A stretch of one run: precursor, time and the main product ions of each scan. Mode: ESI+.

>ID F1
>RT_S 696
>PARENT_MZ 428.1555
ProductMz	relative abundance
100.027	12
112.022	12
114.033	20
129.067	12
140.016	33
141.114	11
158.028	17
164.054	18
173.076	20
184.006	14
207.061	13
270.038	9
275.085	10
288.054	9
322.848	11
380.140	11
418.209	10
428.149	100
$$$$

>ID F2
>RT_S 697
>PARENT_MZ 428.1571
ProductMz	relative abundance
100.018	36
114.036	42
140.015	100
141.020	25
141.103	31
152.054	25
158.026	42
164.052	45
167.082	25
173.075	45
174.077	25
184.005	66
207.061	31
270.038	27
288.055	35
337.090	22
365.073	24
420.220	23
$$$$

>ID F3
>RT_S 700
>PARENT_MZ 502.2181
ProductMz	relative abundance
94.070	9
100.021	10
102.035	8
111.023	8
114.037	8
122.058	16
126.035	10
154.065	9
171.053	9
173.073	30
175.090	35
176.092	8
243.080	25
254.123	9
383.151	9
461.187	100
462.189	15
473.212	8
$$$$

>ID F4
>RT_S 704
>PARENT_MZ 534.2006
ProductMz	relative abundance
120.079	13
131.053	9
166.085	24
167.086	9
178.052	14
186.026	8
188.069	15
204.034	37
205.040	10
222.045	34
240.052	12
254.129	9
369.113	100
370.115	17
387.120	19
388.126	9
391.091	17
532.278	9
$$$$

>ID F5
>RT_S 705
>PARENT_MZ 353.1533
ProductMz	relative abundance
166.075	9
167.095	8
188.067	100
189.073	13
206.964	5
223.104	6
226.053	6
269.977	5
280.868	10
292.991	5
296.123	5
296.188	5
312.751	5
318.895	5
319.005	7
333.108	5
333.856	5
344.703	6
$$$$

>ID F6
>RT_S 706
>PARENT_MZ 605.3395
ProductMz	relative abundance
110.073	54
120.074	42
129.101	62
166.063	63
166.094	75
171.109	76
188.068	38
209.141	65
220.106	100
227.100	45
237.134	90
240.135	80
251.152	97
290.162	53
328.157	40
350.214	66
356.135	59
524.215	41
$$$$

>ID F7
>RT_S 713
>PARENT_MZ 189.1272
ProductMz	relative abundance
116.932	6
118.951	7
132.102	100
133.106	5
143.118	74
144.123	10
146.064	12
149.940	8
150.042	9
157.942	7
163.969	9
171.112	7
182.937	8
184.950	7
189.127	23
$$$$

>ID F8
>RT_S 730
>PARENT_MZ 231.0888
ProductMz	relative abundance
116.071	16
129.075	3
138.972	4
144.096	4
156.930	4
173.088	6
173.110	3
178.932	3
182.941	9
194.910	10
202.966	4
206.947	3
212.920	3
214.911	4
222.988	3
223.933	3
229.152	7
231.085	100
$$$$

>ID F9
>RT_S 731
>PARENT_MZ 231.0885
ProductMz	relative abundance
97.956	25
116.069	70
134.945	33
144.105	21
155.931	21
164.926	36
173.931	31
176.897	28
187.948	21
194.908	39
203.908	36
210.933	35
212.900	22
212.919	33
214.907	29
214.914	28
214.925	27
229.157	100
$$$$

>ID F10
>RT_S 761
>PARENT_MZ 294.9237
ProductMz	relative abundance
81.925	14
90.044	15
116.075	25
139.125	18
158.117	100
173.027	16
213.232	15
214.918	16
238.178	26
239.150	15
250.117	16
250.914	15
250.940	17
252.904	16
260.916	19
274.936	16
275.213	16
294.927	20
$$$$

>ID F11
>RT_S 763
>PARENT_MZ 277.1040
ProductMz	relative abundance
116.930	12
134.941	16
156.981	13
162.940	19
180.948	17
194.909	11
198.932	70
199.927	29
200.924	24
216.940	81
217.937	28
218.936	11
234.950	100
235.950	16
236.948	29
252.964	27
257.966	10
262.938	9
$$$$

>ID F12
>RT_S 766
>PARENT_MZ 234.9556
ProductMz	relative abundance
103.052	18
116.927	8
120.081	74
121.085	13
149.060	9
166.085	62
176.908	8
177.930	8
180.924	17
191.945	13
195.911	8
198.930	100
199.924	18
208.926	8
216.940	63
217.937	15
218.944	13
221.927	11
$$$$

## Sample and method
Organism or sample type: Homo sapiens
Instrument: maXis
Study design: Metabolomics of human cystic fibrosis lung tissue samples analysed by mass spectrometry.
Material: lung tissue
Method: maXis instrument
Clinical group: cystic fibrosis
Data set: CysticFibrosis LungTissue
Accession: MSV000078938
